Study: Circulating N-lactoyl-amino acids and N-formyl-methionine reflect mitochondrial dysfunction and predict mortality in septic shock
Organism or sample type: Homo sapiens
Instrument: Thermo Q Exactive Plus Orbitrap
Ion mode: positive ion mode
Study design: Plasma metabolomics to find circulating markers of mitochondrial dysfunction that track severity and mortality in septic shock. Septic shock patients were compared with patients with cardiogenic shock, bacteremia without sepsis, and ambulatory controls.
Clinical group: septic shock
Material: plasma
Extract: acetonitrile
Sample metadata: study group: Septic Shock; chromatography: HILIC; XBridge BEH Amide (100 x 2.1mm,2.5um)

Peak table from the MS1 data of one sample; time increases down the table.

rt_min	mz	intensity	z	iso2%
6.71	290.380	8.2e5	-	-
6.71	295.854	8.0e5	-	-
6.71	146.044	5.7e5	-	-
6.71	627.127	4.9e5	-	-
6.71	73.524	3.1e5	-	-
6.71	101.047	2.8e5	-	-
6.71	73.399	2.6e5	-	-
6.71	75.946	1.5e5	-	-
6.71	70.065	1.5e5	-	-
6.71	161.058	1.3e5	-	-
6.73	186.539	2.2e6	2	-
6.73	371.075	1.3e6	-	-
6.73	991.120	1.1e6	-	-
6.73	166.026	9.7e5	-	-
6.73	287.055	9.2e5	-	-
6.73	349.055	9.1e5	-	-
6.73	665.076	9.1e5	-	-
6.73	175.031	8.1e5	-	-
6.73	390.082	4.9e5	-	-
6.73	77.800	4.5e5	-	-
6.73	683.064	4.3e5	-	-
6.73	82.759	4.2e5	-	-
6.73	339.035	4.1e5	-	-
6.73	376.064	3.7e5	-	-
6.73	83.060	3.6e5	-	-
6.73	676.047	2.6e5	-	-
6.73	248.089	2.2e5	-	-
6.73	77.799	2.2e5	-	-
6.73	314.890	2.1e5	-	-
6.73	125.986	2.0e5	-	-
6.73	176.055	1.9e5	-	-
6.75	307.114	4.7e5	-	-
6.75	293.052	4.0e5	-	-
6.75	308.108	2.4e5	-	-
6.75	140.002	2.1e5	-	-
6.79	351.159	1.8e6	1	-
6.79	131.082	1.7e6	-	-
6.79	203.139	6.7e5	-	-
6.79	393.057	2.9e5	-	-
6.79	277.140	2.7e5	-	-
6.79	104.992	2.5e5	-	-
6.79	350.119	2.4e5	-	-
6.79	369.001	2.2e5	-	-
6.79	127.050	1.6e5	-	-
6.79	124.037	1.4e5	-	-
6.79	217.082	1.3e5	-	-
6.81	192.050	3.4e5	-	-
6.81	523.072	2.1e5	-	-
6.81	318.152	1.7e5	-	-
6.81	337.124	1.5e5	-	-
6.81	312.053	1.5e5	-	-
6.83	266.160	7.2e5	-	-
6.83	241.070	5.1e5	-	-
6.83	268.103	3.1e5	-	-
6.83	420.162	3.0e5	-	-
6.83	264.119	2.1e5	-	-
6.83	336.140	2.1e5	-	-
6.83	287.146	2.0e5	-	-
6.83	309.093	1.4e5	-	-
6.85	215.016	2.9e5	-	-
6.85	85.040	1.9e5	-	-
6.85	281.117	1.4e5	-	-
6.85	667.100	1.4e5	-	-
6.85	363.223	1.3e5	-	-
6.85	315.018	1.3e5	-	-
6.87	346.010	1.6e6	-	-
6.87	282.058	9.5e5	1	9
6.87	102.091	6.6e5	-	-
6.87	323.181	5.7e5	1	-
6.87	451.203	4.4e5	1	-
6.87	124.087	4.1e5	-	-
6.87	403.084	3.7e5	-	-
6.87	317.056	3.4e5	-	-
6.87	74.096	3.4e5	-	-
6.87	407.214	3.3e5	-	-
6.87	375.009	2.7e5	-	-
6.87	329.201	2.5e5	-	-
6.87	629.153	1.8e5	-	-
6.87	409.104	1.5e5	-	-
6.87	315.039	1.5e5	-	-
6.87	450.993	1.5e5	-	-
6.89	473.149	6.2e5	-	-
6.89	351.213	5.4e5	1	-
6.89	451.167	5.2e5	1	-
6.89	367.207	3.1e5	-	-
6.89	263.088	2.5e5	-	-
6.89	345.067	2.1e5	-	-
6.89	464.189	1.3e5	-	-
6.91	428.176	2.3e5	-	-
6.91	357.233	1.7e5	-	-
6.91	241.572	1.3e5	-	-
6.93	419.177	2.8e5	1	-
6.93	363.115	2.3e5	-	-
6.93	342.189	1.6e5	-	-
6.93	450.159	1.6e5	-	-
6.95	350.229	1.7e5	-	-
6.95	232.141	1.5e5	-	-
6.95	188.176	1.3e5	-	-
6.97	295.150	1.7e6	1	3
6.97	301.170	6.3e5	-	-
6.97	337.143	5.5e5	1	-
6.97	522.203	2.4e5	-	-
6.97	249.072	2.2e5	-	-
6.99	239.139	1.5e6	1	-
6.99	332.193	8.4e5	1	-
6.99	337.062	5.8e5	1	-
6.99	429.023	1.7e5	-	-
6.99	359.043	1.4e5	-	-
6.99	156.150	1.2e5	-	-
7.01	255.047	2.1e5	-	-
7.03	255.134	8.3e5	1	-
7.03	191.103	7.6e5	-	-
7.03	88.076	4.8e5	-	-
7.03	689.211	3.4e5	1	-
7.03	276.156	3.0e5	-	-
7.03	347.017	1.9e5	-	-
7.05	315.186	2.0e6	1	-
7.05	219.134	2.0e6	1	-
7.05	291.155	8.5e5	1	-
7.05	177.087	6.3e5	-	-
7.05	318.177	3.7e5	-	-
7.05	297.175	2.7e5	-	-
7.05	291.130	2.6e5	-	-
7.05	571.069	2.4e5	-	-
7.05	319.161	1.9e5	-	-
7.05	367.991	1.5e5	-	-
7.07	324.165	4.8e5	1	-
7.07	243.109	2.9e5	1	-
7.07	100.112	2.1e5	-	-
7.07	314.182	1.3e5	-	-
7.09	147.077	2.2e6	-	-
7.09	278.987	1.0e6	1	12
7.09	284.995	4.7e5	1	9
7.09	84.045	4.3e5	-	-
7.09	359.124	1.8e5	-	-
7.09	288.119	1.6e5	-	-
7.09	265.122	1.5e5	-	-
7.09	209.059	1.5e5	-	-
7.09	306.977	1.4e5	-	-
7.09	771.264	1.3e5	-	-
7.11	130.050	1.5e6	1	-
7.11	110.071	9.7e5	1	-
7.11	527.158	1.8e5	1	-
7.11	257.074	1.4e5	-	-
7.13	196.010	1.2e6	1	9
7.13	304.162	5.7e5	1	-
7.13	193.010	5.1e5	-	-
7.13	120.011	1.8e5	-	-
7.13	504.180	1.8e5	-	-
7.13	177.999	1.8e5	-	-
7.15	192.033	5.1e5	-	-
7.15	305.146	2.1e5	-	-
7.17	724.723	9.4e5	2	-
7.17	204.134	7.7e5	1	-
7.17	144.102	6.1e5	-	-
7.17	223.075	6.0e5	1	-
7.17	84.081	2.1e5	-	-
7.17	211.108	1.6e5	-	-
7.17	224.113	1.6e5	-	-
7.17	226.116	1.5e5	-	-
7.17	132.102	1.5e5	-	-
7.19	277.151	3.5e5	-	-
7.19	304.151	2.3e5	-	-
7.19	90.055	1.8e5	-	-
7.19	245.057	1.4e5	-	-
7.21	109.060	2.3e5	-	-
7.23	205.119	2.0e6	1	-
7.23	104.071	4.8e5	-	-
7.23	120.066	4.2e5	-	-
7.23	133.061	2.5e5	-	-
7.23	93.065	2.4e5	-	-
7.23	227.100	2.2e5	-	-
7.23	130.086	1.8e5	-	-
7.23	182.081	1.6e5	-	-
7.23	142.086	1.4e5	-	-
7.25	196.118	5.9e5	1	-
7.25	276.156	2.9e5	1	-
7.25	370.074	1.7e5	-	-
7.25	258.145	1.7e5	-	-
7.29	233.125	6.2e5	1	11
7.29	184.074	5.7e5	1	-
7.31	241.118	1.8e5	-	-
7.34	218.150	4.0e5	1	-
7.36	304.162	2.5e5	1	-
7.40	263.160	1.9e6	1	-
7.40	122.081	1.3e6	-	-
7.40	279.155	1.1e6	1	-
7.40	290.146	7.8e5	1	-
7.40	730.238	2.2e5	1	-
7.40	245.150	1.6e5	-	-
7.40	323.145	1.3e5	1	-
7.42	217.155	1.3e5	-	-
7.44	318.202	1.6e5	-	-
7.44	184.108	1.5e5	-	-
7.46	262.140	5.7e5	1	-
7.46	333.140	1.6e5	-	-
7.48	128.954	9.1e5	-	-
7.50	70.065	4.5e5	1	-
7.50	71.060	4.0e5	-	-
7.52	118.086	1.6e6	-	-
7.52	225.132	3.0e5	-	-
7.54	172.108	1.1e6	1	-
7.54	158.129	1.0e6	1	-
7.54	114.066	9.8e5	-	-
7.54	75.055	5.2e5	1	-
7.54	188.115	3.3e5	2	-
7.54	155.129	2.7e5	-	-
7.54	236.998	2.7e5	-	-
7.54	375.224	2.6e5	-	-
7.54	180.904	2.1e5	-	-
7.54	186.912	1.5e5	-	-
7.54	88.087	1.4e5	-	-
7.54	164.921	1.4e5	-	-
7.56	259.140	1.4e5	-	-
7.58	203.250	1.5e5	-	-
7.58	244.165	1.3e5	-	-
7.63	399.144	5.7e5	1	-
7.63	219.170	4.3e5	1	-
7.63	689.211	3.9e5	1	-
7.63	80.050	3.3e5	-	-
7.63	684.256	2.0e5	1	-
7.65	247.165	7.8e5	1	-
7.65	161.129	1.6e5	-	-
7.67	242.642	2.4e5	2	-
7.69	357.123	2.6e5	1	-
7.73	164.930	6.1e5	-	-
7.75	128.954	9.4e5	-	-
7.75	110.071	5.7e5	-	-
7.75	233.150	2.4e5	1	-
7.75	142.939	1.3e5	-	-
7.77	88.076	4.9e5	-	-
7.77	224.139	2.7e5	1	-
7.79	188.139	4.1e5	1	-
7.79	104.071	3.9e5	-	-
7.79	228.146	2.3e5	1	18
7.81	122.081	1.3e6	1	17
7.81	142.948	1.0e6	-	-
7.81	144.928	2.8e5	-	-
7.81	84.044	2.8e5	-	-
7.81	262.907	2.2e5	-	-
7.86	75.055	5.0e5	-	-
7.88	289.151	1.8e5	1	-
7.92	293.171	6.5e5	1	-
7.92	239.139	2.1e5	1	-
7.92	235.165	1.8e5	-	-
7.94	220.926	2.0e5	-	-
7.96	260.172	1.3e5	-	-
7.99	231.170	1.8e5	-	-
8.01	218.150	1.8e5	-	-
8.01	117.074	1.6e5	-	-
8.03	70.065	5.4e5	-	-
8.03	175.196	2.3e5	-	-
8.05	75.055	5.5e5	-	-
8.05	219.083	5.2e5	-	-
8.05	88.076	4.6e5	-	-
8.05	112.087	3.3e5	-	-
8.05	235.057	1.4e5	-	-
8.05	175.043	1.4e5	-	-
8.07	127.098	1.8e6	1	-
8.07	197.101	1.6e6	1	-
8.07	175.111	1.1e6	-	-
8.07	102.091	4.4e5	-	-
8.07	175.108	3.8e5	-	-
8.07	84.081	2.9e5	-	-
8.07	213.075	2.5e5	-	-
8.07	145.108	2.1e5	-	-
8.07	295.078	2.0e5	-	-
8.07	155.079	1.8e5	-	-
8.07	371.212	1.6e5	-	-
8.07	157.108	1.5e5	-	-
8.07	177.061	1.5e5	-	-
8.09	123.594	2.4e5	-	-
8.09	144.982	2.1e5	-	-
8.09	173.861	1.3e5	-	-
8.11	176.116	2.4e6	1	-
8.11	252.134	1.7e6	1	-
8.11	158.092	8.3e5	1	-
8.11	70.065	6.0e5	-	-
8.11	349.230	4.7e5	1	-
8.13	157.108	2.1e5	-	-
8.13	147.106	1.9e5	-	-
8.13	85.076	1.3e5	-	-
8.15	129.102	8.0e5	1	-
8.15	159.611	2.0e5	-	-
8.17	115.087	1.5e6	-	-
8.17	175.113	9.0e5	-	-
8.17	158.093	7.0e5	-	-
8.17	99.092	4.9e5	-	-
8.17	80.050	4.1e5	1	-
8.17	221.150	2.5e5	-	-
8.17	175.041	2.2e5	-	-
8.17	74.024	1.4e5	-	-
8.19	191.077	1.4e6	1	-
8.19	175.127	9.6e5	-	-
8.19	127.098	9.3e5	-	-
8.19	191.139	6.9e5	1	-
8.19	289.053	3.8e5	-	-
8.19	98.096	3.4e5	-	-
8.19	118.123	3.2e5	1	-
8.19	100.076	3.0e5	-	-
8.19	185.069	3.0e5	-	-
8.19	175.132	2.7e5	-	-
8.19	359.164	2.6e5	-	-
8.19	311.035	2.3e5	-	-
8.19	183.110	2.2e5	-	-
8.19	293.218	2.2e5	1	-
8.19	207.051	1.8e5	-	-
8.21	102.091	1.6e6	1	-
8.21	129.102	8.3e5	1	-
8.21	128.071	7.0e5	1	4
8.21	190.157	2.9e5	-	-
8.21	85.065	1.3e5	-	-
8.23	118.086	1.6e6	-	-
8.23	179.630	2.9e5	-	-
8.23	147.118	1.5e5	-	-
8.23	492.114	1.4e5	1	-
8.25	179.128	1.7e6	2	-
8.25	357.249	1.3e6	1	-
8.29	72.081	1.7e5	-	-
8.31	144.102	1.3e6	-	-
8.31	209.129	3.1e5	1	-
8.31	514.097	1.3e5	-	-
8.33	143.118	1.7e5	-	-
8.35	126.091	1.9e5	-	-
8.37	128.954	3.3e5	-	-
8.46	128.954	4.3e5	-	-
8.46	128.071	2.3e5	-	-
8.48	114.066	2.0e6	1	-
8.48	132.102	1.8e6	-	-
8.48	118.086	1.8e6	-	-
8.48	166.086	1.1e6	-	-
8.48	86.096	8.3e5	-	-
8.48	175.072	7.0e5	-	-
8.48	481.132	6.2e5	-	-
8.48	120.081	4.5e5	-	-
8.48	104.107	2.6e5	-	-
8.48	235.058	1.4e5	-	-
8.56	164.930	3.8e5	-	-
8.65	128.954	5.5e5	-	-
8.79	298.188	1.9e6	1	1
8.79	130.050	4.5e5	1	-
8.79	104.071	4.0e5	-	-
8.79	325.161	1.8e5	1	-
8.90	128.954	5.2e5	-	-
8.96	159.149	2.1e6	1	-
9.02	487.213	1.4e5	-	-
9.21	389.973	3.2e5	1	-
9.24	367.991	7.4e5	1	3
9.24	331.054	3.2e5	-	-
9.24	465.968	2.3e5	-	-
9.24	206.152	2.2e5	2	-
9.24	344.014	1.8e5	1	-
9.26	235.093	7.3e5	1	-
9.26	128.954	4.8e5	-	-
9.26	443.986	1.8e5	-	-
9.26	487.951	1.5e5	1	-
9.36	177.087	4.0e5	-	-
9.47	156.077	1.1e6	-	-
9.58	128.954	5.4e5	-	-
9.68	128.954	5.5e5	-	-
9.81	128.954	5.5e5	-	-
10.03	142.948	8.1e5	-	-
10.12	128.954	6.4e5	-	-
10.31	147.113	8.1e5	-	-
10.31	128.954	6.5e5	-	-
10.76	144.928	2.0e5	-	-
10.79	142.948	8.3e5	-	-
10.79	128.954	6.4e5	-	-
10.79	220.925	3.3e5	-	-
11.00	175.119	9.0e5	-	-
11.13	118.086	1.4e6	-	-
11.13	142.948	8.5e5	-	-
11.48	300.892	1.3e5	-	-
11.57	175.119	6.2e5	-	-
11.65	142.948	7.8e5	-	-
11.68	118.086	1.4e6	-	-
12.11	156.077	4.6e5	-	-
12.33	89.035	1.3e5	-	-
12.70	215.016	4.3e5	-	-
12.70	214.032	1.7e5	-	-
12.85	114.066	3.9e5	-	-
12.94	119.086	1.8e5	-	-
13.48	198.944	3.0e5	-	-
13.48	176.962	2.8e5	-	-
13.81	114.066	3.5e5	-	-
13.83	118.086	1.2e6	-	-
13.83	84.045	4.1e5	-	-
13.83	214.090	2.8e5	1	7
13.86	74.060	2.0e5	-	-
13.86	135.081	2.0e5	-	-
13.99	208.991	1.1e6	-	-
13.99	161.024	4.3e5	1	-
13.99	254.975	3.3e5	-	-
13.99	126.055	1.3e5	-	-
14.12	239.001	1.5e6	-	-
14.12	318.939	1.7e5	-	-
14.12	199.009	1.6e5	-	-
14.12	295.191	1.3e5	-	-
14.14	118.086	1.4e6	-	-
14.14	231.066	4.1e5	1	-
